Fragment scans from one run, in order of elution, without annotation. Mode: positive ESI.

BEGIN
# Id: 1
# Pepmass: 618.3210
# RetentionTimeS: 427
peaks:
610.285 571
608.818 603
581.409 650
537.143 571
519.326 507
501.342 730
483.161 507
457.188 761
431.107 999
415.143 603
403.106 904
396.259 571
336.244 650
297.228 555
273.198 825
227.100 571
205.168 618
177.115 571
158.966 540
122.107 492
117.090 757
87.046 603
END

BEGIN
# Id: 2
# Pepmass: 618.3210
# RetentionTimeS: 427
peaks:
609.343 933
589.818 430
587.346 318
583.359 389
573.803 307
563.282 410
537.120 999
532.727 307
478.751 379
459.199 707
437.238 297
422.453 912
309.165 420
247.020 389
212.175 287
195.125 297
184.075 543
177.092 389
153.096 307
124.993 307
117.097 312
117.090 468
END

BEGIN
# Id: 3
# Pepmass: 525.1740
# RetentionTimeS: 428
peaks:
509.292 43
508.417 92
503.809 87
485.256 54
417.241 49
355.203 43
311.278 43
302.118 57
301.129 285
301.114 999
266.202 43
265.116 78
262.139 42
248.133 65
248.083 57
248.074 113
248.058 46
247.069 755
203.077 102
159.070 58
137.099 51
112.114 42
END

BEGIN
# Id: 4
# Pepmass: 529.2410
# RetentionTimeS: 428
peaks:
520.801 907
511.246 447
487.763 460
469.269 407
450.283 723
449.155 670
442.115 486
399.306 447
370.038 736
360.141 473
345.088 709
335.941 513
334.107 407
267.214 591
235.137 447
177.122 421
150.030 421
149.097 460
149.024 933
133.086 500
103.064 644
99.049 999
END

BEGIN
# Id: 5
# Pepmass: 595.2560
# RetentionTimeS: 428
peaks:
578.393 514
578.283 444
572.817 558
567.814 779
555.749 456
551.327 485
538.299 838
535.314 647
492.744 441
454.106 793
440.333 500
423.185 999
408.960 426
318.205 441
316.174 896
311.233 470
308.730 411
307.129 867
280.012 602
211.197 617
184.058 485
137.067 911
END

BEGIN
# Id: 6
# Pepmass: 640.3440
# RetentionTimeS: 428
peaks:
640.352 999
622.285 21
608.233 22
599.743 17
574.764 15
559.143 34
559.117 117
552.884 23
538.251 28
528.551 20
450.366 24
441.185 15
438.288 15
434.289 20
403.097 18
346.196 27
316.180 15
239.187 68
166.097 17
153.055 15
151.085 16
108.063 17
END

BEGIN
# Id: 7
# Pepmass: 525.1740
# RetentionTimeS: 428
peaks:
512.253 47
498.608 67
494.238 77
479.723 53
460.824 79
384.191 52
340.243 47
331.170 49
302.134 68
302.120 57
301.121 999
277.167 50
265.105 50
248.087 47
248.071 107
247.082 218
247.068 633
207.063 60
203.083 69
202.094 58
196.083 68
150.038 51
END

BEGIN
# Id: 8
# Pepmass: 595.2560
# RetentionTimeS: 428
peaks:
559.242 508
528.254 745
526.454 508
436.185 457
431.684 576
428.244 559
423.204 931
421.182 999
420.048 508
419.087 440
408.189 762
401.240 711
401.173 677
399.222 593
389.221 847
378.654 491
375.252 508
303.216 508
179.959 525
156.078 728
128.082 491
112.114 728
END

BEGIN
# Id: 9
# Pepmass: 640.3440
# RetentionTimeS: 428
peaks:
640.353 999
631.857 21
611.827 46
611.322 38
598.813 23
595.416 18
580.355 20
559.126 23
559.111 19
554.946 15
517.280 29
498.243 20
452.244 19
435.106 20
418.201 18
407.195 16
392.209 19
390.145 19
326.224 15
301.164 26
216.107 29
99.084 21
END

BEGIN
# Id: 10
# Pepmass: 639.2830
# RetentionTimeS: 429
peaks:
622.487 474
622.282 999
620.339 474
617.845 559
611.819 660
609.300 728
563.925 508
548.209 542
535.164 762
518.161 525
509.198 965
506.208 559
451.200 856
438.236 491
437.207 728
422.124 576
399.692 474
368.175 423
318.270 423
281.144 660
225.082 643
158.091 694
END

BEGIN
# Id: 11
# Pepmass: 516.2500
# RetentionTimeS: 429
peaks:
507.243 356
498.328 551
494.262 413
487.743 436
487.258 873
476.256 494
459.301 413
444.406 391
434.263 379
418.212 425
396.256 368
374.080 391
328.180 391
318.214 999
313.198 368
285.067 379
243.124 597
229.156 436
205.158 402
203.103 368
202.105 436
150.053 391
END

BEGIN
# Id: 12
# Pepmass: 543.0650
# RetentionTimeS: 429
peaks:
536.217 305
518.623 999
515.756 620
486.210 352
451.138 472
442.751 352
409.065 342
393.196 333
381.195 379
365.206 333
345.107 435
324.183 425
322.086 370
301.077 361
279.101 361
238.229 305
197.071 481
171.100 814
140.069 768
133.091 314
125.098 352
107.083 379
END

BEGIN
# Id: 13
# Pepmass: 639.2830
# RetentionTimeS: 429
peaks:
631.368 999
619.592 444
604.410 395
597.831 370
583.051 432
577.191 641
576.384 863
575.695 382
553.011 444
535.129 358
450.244 536
450.231 407
437.213 765
416.205 617
411.155 358
375.207 407
328.153 419
315.193 419
295.169 789
227.143 654
171.105 402
112.120 358
END

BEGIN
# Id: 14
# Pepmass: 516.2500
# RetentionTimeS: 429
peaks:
507.285 512
499.253 525
487.253 974
474.798 423
445.680 436
417.142 487
403.758 999
394.123 500
391.139 628
367.221 372
360.263 512
357.217 423
355.308 653
315.765 423
315.240 487
311.062 372
304.150 384
297.097 423
293.135 372
138.088 525
131.087 384
57.065 551
END

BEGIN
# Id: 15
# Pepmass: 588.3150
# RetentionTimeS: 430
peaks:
588.321 999
570.317 452
538.824 416
469.106 578
415.254 351
414.253 596
401.234 248
401.221 302
400.241 549
400.219 388
383.206 323
334.082 194
261.182 246
259.169 210
255.187 178
227.143 209
227.132 353
213.111 271
195.090 194
188.137 465
170.126 547
170.117 588
END

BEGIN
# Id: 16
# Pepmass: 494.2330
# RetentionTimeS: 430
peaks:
474.209 394
450.206 404
439.206 336
437.220 490
425.697 500
376.167 423
350.883 317
349.188 461
348.193 999
337.214 327
337.152 490
292.188 432
278.183 327
265.949 327
251.123 394
243.169 346
243.085 423
237.114 336
235.181 586
205.058 442
161.138 548
98.098 423
END

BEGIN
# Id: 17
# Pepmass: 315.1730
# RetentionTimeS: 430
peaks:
298.245 23
270.157 29
234.138 80
233.145 90
233.132 526
232.146 22
216.064 57
213.170 26
213.134 27
204.085 30
183.135 23
171.084 26
152.053 101
151.051 999
149.093 26
143.055 22
135.088 30
124.040 61
123.059 63
117.077 56
117.070 45
102.059 45
END

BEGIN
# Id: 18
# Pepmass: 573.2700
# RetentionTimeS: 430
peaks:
573.267 999
565.806 140
559.971 133
556.323 264
554.289 166
544.791 159
544.266 146
538.327 159
534.353 114
513.250 143
492.225 127
471.843 120
439.229 179
384.273 140
373.186 140
337.203 127
333.196 111
315.177 130
296.171 114
226.195 150
225.077 133
140.124 107
END

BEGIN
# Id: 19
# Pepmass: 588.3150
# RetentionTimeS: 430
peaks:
588.307 342
570.637 190
570.334 284
561.705 187
552.316 447
507.135 320
405.894 214
402.221 404
401.241 427
401.216 247
400.247 240
383.218 400
382.236 158
364.112 240
358.221 167
308.206 153
255.164 163
228.148 234
227.125 717
213.115 167
170.119 999
152.105 320
END

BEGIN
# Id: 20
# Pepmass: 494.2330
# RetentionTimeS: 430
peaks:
477.305 413
477.285 758
477.261 356
466.245 723
465.249 792
465.233 563
464.271 471
435.210 999
431.339 517
430.315 482
384.179 505
383.405 356
377.716 459
334.149 413
330.177 585
312.046 517
283.058 367
278.177 448
254.151 379
179.104 677
148.076 344
100.122 494
END

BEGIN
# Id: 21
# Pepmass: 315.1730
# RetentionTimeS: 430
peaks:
234.129 51
233.129 461
233.061 20
204.032 33
189.050 20
188.084 21
152.057 132
152.050 46
151.051 999
145.067 34
135.115 24
131.056 26
124.050 26
123.050 20
122.067 22
117.073 61
END

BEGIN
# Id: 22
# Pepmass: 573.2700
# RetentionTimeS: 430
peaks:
538.790 481
537.791 752
526.307 678
525.301 654
518.763 419
511.301 382
502.101 543
499.322 444
449.225 358
440.285 407
407.053 999
399.176 432
378.113 518
351.190 629
351.116 506
347.176 530
238.113 345
228.143 555
171.059 382
133.082 592
109.075 432
102.071 937
END

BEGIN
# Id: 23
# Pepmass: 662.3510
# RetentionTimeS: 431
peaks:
645.219 700
589.924 428
565.145 999
520.284 674
497.685 467
482.276 493
479.249 597
454.235 428
439.289 428
403.161 415
395.183 428
367.231 700
344.148 597
327.114 402
326.205 389
269.126 454
265.106 506
235.108 480
217.180 493
175.133 389
143.030 428
117.098 545
END

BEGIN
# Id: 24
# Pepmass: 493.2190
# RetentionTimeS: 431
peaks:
476.211 632
475.267 428
470.283 418
465.242 907
464.727 388
458.282 428
440.227 581
439.132 999
433.287 388
412.079 643
409.302 418
404.235 489
390.086 459
325.298 510
310.290 427
275.722 744
272.148 551
207.063 388
193.134 428
155.078 428
138.127 377
109.107 643
END

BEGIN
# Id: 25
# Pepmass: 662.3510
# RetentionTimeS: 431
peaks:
644.370 506
640.850 818
634.335 662
627.342 454
627.286 753
621.101 467
619.302 961
590.145 532
580.091 480
564.272 493
562.278 441
540.165 636
539.076 636
510.999 415
505.290 857
458.175 571
424.273 999
385.270 519
351.111 480
233.185 857
175.129 496
87.049 454
END

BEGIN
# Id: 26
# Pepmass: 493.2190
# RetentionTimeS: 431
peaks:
485.253 287
482.258 465
465.725 406
443.296 317
418.145 277
407.080 277
394.112 307
393.214 307
377.244 515
377.162 287
354.134 386
298.250 327
292.206 999
261.111 366
261.085 277
236.128 277
227.147 336
223.133 505
208.069 475
181.167 297
161.133 396
134.093 267
END

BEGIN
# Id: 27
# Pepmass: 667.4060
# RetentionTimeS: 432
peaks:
659.377 917
636.795 573
626.202 459
609.163 590
600.230 442
577.851 753
545.125 639
543.220 459
539.044 459
517.068 426
460.175 459
442.185 508
430.214 573
426.210 442
384.195 508
357.084 459
333.226 475
322.110 623
318.157 475
254.135 770
135.084 442
89.068 999
END

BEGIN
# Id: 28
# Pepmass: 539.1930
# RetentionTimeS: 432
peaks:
539.198 999
517.268 109
472.273 143
456.303 169
419.210 152
399.152 90
336.016 150
319.127 138
315.136 570
315.123 184
301.117 847
295.180 131
295.163 121
261.098 164
261.083 188
247.071 561
182.196 136
180.150 147
159.119 90
129.076 100
123.123 176
96.080 88
END

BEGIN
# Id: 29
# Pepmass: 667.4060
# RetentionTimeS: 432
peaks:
655.880 557
650.346 827
636.347 538
609.252 634
600.819 999
567.194 538
561.012 557
552.324 577
486.657 557
473.824 788
470.430 634
437.988 827
424.327 500
407.245 519
393.228 653
351.162 538
330.789 769
328.133 596
268.144 673
229.142 557
165.129 634
65.960 827
END

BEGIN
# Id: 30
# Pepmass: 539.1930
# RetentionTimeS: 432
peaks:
507.204 208
506.372 235
479.291 168
445.989 266
435.134 176
418.164 204
369.233 145
368.237 192
352.197 153
335.097 172
317.904 200
316.133 192
315.131 667
302.123 404
301.120 999
261.100 190
261.090 738
261.078 216
247.080 280
247.071 603
212.173 165
135.116 278
END

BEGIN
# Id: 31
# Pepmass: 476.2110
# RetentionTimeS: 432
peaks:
476.207 813
436.137 428
434.166 442
431.248 542
431.224 428
410.303 556
403.223 642
394.108 428
348.230 542
314.060 428
310.097 813
302.203 542
292.238 828
289.183 528
282.176 585
271.115 713
248.058 656
229.048 628
158.104 428
139.055 742
114.091 628
112.114 999
END

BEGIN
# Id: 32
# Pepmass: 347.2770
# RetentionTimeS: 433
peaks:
329.179 162
296.281 172
267.154 110
266.233 243
266.123 175
265.238 881
265.225 336
248.225 143
247.231 337
247.217 736
241.163 136
204.115 143
185.141 204
177.131 104
172.933 97
171.118 217
165.140 999
164.056 100
105.073 201
97.070 165
91.056 185
83.088 133
END

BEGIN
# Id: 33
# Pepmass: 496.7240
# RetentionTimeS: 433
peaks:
479.331 241
477.233 236
476.732 768
476.260 305
476.241 999
476.223 483
468.236 175
459.289 153
451.109 161
451.079 530
451.056 169
424.378 275
403.703 355
403.201 577
370.214 205
305.015 606
295.259 313
256.047 579
224.040 178
177.163 158
119.091 150
85.030 169
END

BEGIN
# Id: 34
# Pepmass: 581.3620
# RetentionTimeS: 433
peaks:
564.312 452
541.122 528
405.360 980
377.201 914
371.214 565
333.189 565
323.330 434
265.115 641
255.220 631
230.209 603
225.199 612
217.206 745
213.169 688
203.191 594
203.177 999
201.163 524
189.163 857
183.204 481
175.153 565
136.124 490
133.104 612
119.085 575
END

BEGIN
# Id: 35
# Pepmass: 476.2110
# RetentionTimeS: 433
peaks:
476.212 427
432.291 348
418.342 326
406.229 404
372.249 404
359.135 427
358.198 438
337.137 516
335.097 449
322.158 326
285.181 348
285.167 427
276.019 415
248.068 729
247.067 999
217.195 326
185.133 326
181.093 404
169.023 404
166.131 449
123.082 348
119.006 606
END

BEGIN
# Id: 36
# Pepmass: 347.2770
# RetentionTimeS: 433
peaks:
329.071 122
308.157 132
307.160 308
300.122 162
276.210 186
265.236 166
265.198 431
247.218 433
247.208 187
203.103 122
200.073 117
189.031 132
179.064 220
175.059 117
167.085 117
166.093 240
165.136 999
156.099 117
147.113 117
147.081 132
94.074 196
82.032 127
END

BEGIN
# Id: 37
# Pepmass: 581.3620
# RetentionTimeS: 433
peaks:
563.372 307
453.772 274
406.200 255
405.359 529
405.231 287
361.291 274
297.243 326
296.257 451
267.212 353
257.227 320
229.198 556
217.193 523
215.181 607
203.177 654
177.170 287
175.155 268
175.144 248
149.135 398
135.123 999
121.104 585
120.100 255
109.100 398
END

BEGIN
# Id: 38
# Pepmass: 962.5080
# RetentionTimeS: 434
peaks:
962.497 999
890.490 187
890.467 342
889.974 815
889.476 726
889.449 303
816.941 114
808.952 242
808.438 241
735.914 107
735.410 124
734.316 186
733.828 262
733.806 209
733.316 513
724.302 180
720.434 104
661.285 99
660.279 185
491.742 128
491.233 109
129.058 271
END

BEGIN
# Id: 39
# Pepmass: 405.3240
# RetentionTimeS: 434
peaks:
335.271 578
297.262 542
269.225 474
213.167 923
201.155 534
191.177 648
189.160 564
187.148 662
185.142 839
175.147 909
173.135 500
159.119 979
157.105 824
145.101 676
143.096 535
143.084 634
135.118 774
109.104 734
109.098 531
95.090 999
95.082 702
81.071 782
END

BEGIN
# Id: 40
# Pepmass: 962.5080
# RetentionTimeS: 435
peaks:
962.512 532
890.970 222
890.474 717
889.973 999
889.474 914
816.943 207
809.448 203
808.943 290
808.448 241
735.419 142
734.303 142
733.815 439
733.330 264
733.301 381
724.302 113
660.791 161
660.285 249
645.799 112
645.302 113
491.238 129
423.361 136
129.058 161
END

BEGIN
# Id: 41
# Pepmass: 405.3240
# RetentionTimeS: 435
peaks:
281.226 657
267.216 613
241.201 686
229.201 681
215.176 478
203.182 521
201.166 970
199.160 568
191.185 758
187.147 639
173.132 745
161.138 528
159.118 688
149.134 565
147.117 653
137.138 604
135.116 897
133.107 840
109.101 491
107.085 880
105.073 725
95.086 999
END

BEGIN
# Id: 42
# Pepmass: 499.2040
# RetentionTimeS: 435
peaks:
481.248 377
464.285 433
456.372 522
436.717 500
432.842 555
420.291 300
411.180 311
400.262 300
384.125 433
369.122 289
357.780 289
334.129 322
291.193 289
245.103 300
189.113 344
181.069 411
175.135 455
143.114 722
117.098 999
117.091 822
114.097 666
112.105 355
END

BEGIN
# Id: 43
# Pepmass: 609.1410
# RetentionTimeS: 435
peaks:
581.818 236
550.299 147
509.889 159
494.280 326
479.267 159
462.296 136
453.120 252
376.184 178
365.169 128
345.670 213
336.230 167
265.117 266
265.104 752
264.174 159
261.138 132
239.151 151
207.068 163
199.063 132
179.031 999
157.050 225
149.027 151
73.032 128
END

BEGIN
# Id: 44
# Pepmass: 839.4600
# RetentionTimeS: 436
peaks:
839.461 999
822.281 16
812.877 19
809.350 16
796.439 18
740.424 16
662.346 19
610.673 17
591.751 33
590.536 20
563.853 19
534.246 24
483.185 23
468.741 32
464.193 20
393.175 21
279.166 16
265.111 17
264.182 23
214.256 16
133.089 16
133.084 16
END

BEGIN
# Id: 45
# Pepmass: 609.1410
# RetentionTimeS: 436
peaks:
600.365 595
593.966 191
547.316 186
528.286 181
505.262 257
479.742 277
469.209 202
468.765 171
453.112 202
419.353 207
402.919 292
402.467 186
385.092 292
354.238 207
265.119 171
265.105 413
229.048 186
207.074 393
179.040 757
179.029 999
124.994 232
112.116 171
END

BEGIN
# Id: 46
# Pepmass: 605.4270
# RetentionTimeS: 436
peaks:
605.420 702
588.394 200
588.299 108
566.134 189
565.130 999
523.108 178
491.246 184
491.231 360
482.242 94
444.288 342
423.357 108
407.167 83
406.211 92
395.153 92
375.076 122
335.162 92
287.165 125
205.128 92
201.174 78
195.178 103
192.095 78
167.074 78
END

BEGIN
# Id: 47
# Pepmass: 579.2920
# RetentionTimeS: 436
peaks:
570.296 937
562.332 493
562.287 592
561.354 419
553.315 469
507.270 617
499.353 407
491.141 506
486.783 518
475.069 432
445.271 654
411.228 506
397.039 407
395.209 506
393.727 493
248.173 432
231.135 555
229.048 407
227.118 999
182.159 691
149.098 543
112.115 568
END

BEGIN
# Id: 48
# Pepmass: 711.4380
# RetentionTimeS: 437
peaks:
707.104 440
706.680 506
706.406 333
702.391 493
696.574 399
682.838 506
617.224 586
541.042 346
527.802 479
521.101 346
491.743 386
481.086 999
370.877 440
357.114 453
347.687 520
337.236 466
337.108 399
305.163 426
303.167 413
209.097 320
136.050 466
135.084 333
END

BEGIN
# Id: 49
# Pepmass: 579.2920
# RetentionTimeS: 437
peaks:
570.794 296
570.290 502
563.007 379
557.852 999
550.775 864
547.107 324
543.800 694
526.270 315
525.332 389
504.182 398
503.217 425
453.244 509
433.007 296
410.736 277
395.064 379
344.207 435
323.128 268
320.141 287
285.160 361
245.126 370
219.068 296
135.116 342
END

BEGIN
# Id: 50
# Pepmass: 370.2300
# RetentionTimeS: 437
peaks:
332.234 205
275.164 152
274.093 152
251.085 185
247.092 122
243.214 137
224.209 278
224.198 999
210.160 195
194.127 165
182.153 149
143.128 129
142.168 185
128.069 585
125.096 211
124.113 216
112.055 248
111.049 340
111.042 297
101.126 129
100.113 562
83.084 129
END

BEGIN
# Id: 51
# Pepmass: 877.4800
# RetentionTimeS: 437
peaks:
877.477 999
869.912 16
859.419 18
838.297 21
837.345 25
831.569 27
814.331 15
795.205 14
777.579 15
726.640 23
664.796 18
627.093 16
612.197 16
607.206 30
553.283 23
533.656 20
471.476 25
447.704 14
382.203 16
343.171 13
321.187 25
149.066 15
END

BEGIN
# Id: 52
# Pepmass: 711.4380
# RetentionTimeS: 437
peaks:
711.432 999
702.298 60
695.272 63
686.605 57
683.845 81
677.339 75
669.425 45
657.193 49
637.732 50
631.094 58
602.310 44
595.838 49
585.227 73
538.212 63
483.079 55
466.248 92
456.263 75
448.219 89
443.514 47
394.172 52
189.095 47
149.025 42
END

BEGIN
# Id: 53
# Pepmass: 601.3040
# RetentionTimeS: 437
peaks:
583.378 682
557.892 571
485.291 523
484.026 476
475.189 634
473.239 618
471.415 555
460.974 460
458.913 507
432.707 507
376.211 999
331.219 492
330.821 476
321.145 618
299.062 555
295.174 476
291.197 571
187.082 539
163.081 476
161.144 999
157.091 825
96.089 444
END

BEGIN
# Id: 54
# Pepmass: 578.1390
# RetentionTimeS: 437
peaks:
570.308 359
568.990 999
561.330 340
560.422 786
550.284 579
546.792 650
537.238 727
534.165 485
533.142 708
524.116 621
502.760 650
437.257 369
405.281 407
361.317 378
342.188 417
335.184 378
267.089 330
204.101 912
180.101 339
112.129 475
100.079 320
98.095 349
END

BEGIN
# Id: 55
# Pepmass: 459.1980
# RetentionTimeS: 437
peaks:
419.208 456
403.144 320
381.215 272
369.090 296
358.158 272
357.164 896
357.149 336
351.187 248
343.139 999
333.175 376
332.096 296
329.076 240
305.179 272
299.156 328
298.080 272
285.226 280
257.107 344
215.094 456
211.112 240
201.169 256
173.083 357
109.077 472
END

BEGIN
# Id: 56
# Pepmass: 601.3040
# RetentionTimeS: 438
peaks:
586.681 736
584.696 613
584.333 788
583.320 683
560.246 999
542.133 718
539.386 561
521.156 683
479.972 648
464.723 561
444.245 701
411.198 561
385.223 578
341.197 858
327.149 543
317.144 508
260.051 631
257.169 613
207.124 613
192.179 508
188.070 561
99.038 718
END

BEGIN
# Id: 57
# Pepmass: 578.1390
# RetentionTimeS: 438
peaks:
567.265 634
551.625 693
537.129 540
521.297 411
505.750 364
498.382 588
476.749 388
457.249 399
445.268 364
437.287 553
425.178 470
395.179 517
381.254 553
334.116 341
329.121 999
326.152 352
322.910 693
297.073 494
243.131 329
234.122 458
227.120 423
221.130 482
END

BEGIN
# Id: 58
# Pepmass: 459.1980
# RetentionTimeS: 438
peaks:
423.257 366
419.212 401
403.166 337
398.219 215
360.249 168
357.148 482
343.148 418
343.129 221
332.711 482
310.237 209
296.109 209
274.938 337
257.107 215
245.115 383
193.127 186
189.173 163
173.083 999
169.161 261
152.993 273
132.088 192
131.032 174
121.066 157
END

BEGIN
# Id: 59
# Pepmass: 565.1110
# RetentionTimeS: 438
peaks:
547.458 267
520.316 336
485.328 516
483.095 353
461.018 267
439.216 999
425.192 353
425.166 551
324.181 715
321.151 250
313.119 311
313.105 241
281.086 284
276.207 232
270.023 250
266.127 422
265.125 250
226.091 250
215.116 353
166.131 448
152.058 387
94.075 267
END

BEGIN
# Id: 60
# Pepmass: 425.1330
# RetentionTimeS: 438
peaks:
407.328 113
382.282 75
371.122 110
367.112 100
363.074 89
337.180 105
335.192 89
307.132 137
279.002 78
242.221 89
219.159 129
182.121 132
180.189 86
159.104 105
152.110 97
147.122 110
115.064 73
109.105 110
101.060 999
93.072 108
59.052 89
58.064 113
END

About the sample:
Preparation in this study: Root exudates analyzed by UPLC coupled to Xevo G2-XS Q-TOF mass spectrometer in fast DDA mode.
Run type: pooled QC
Dataset: CoverCrop RootExudates LCMS/MS DDA
Tags: cover crops
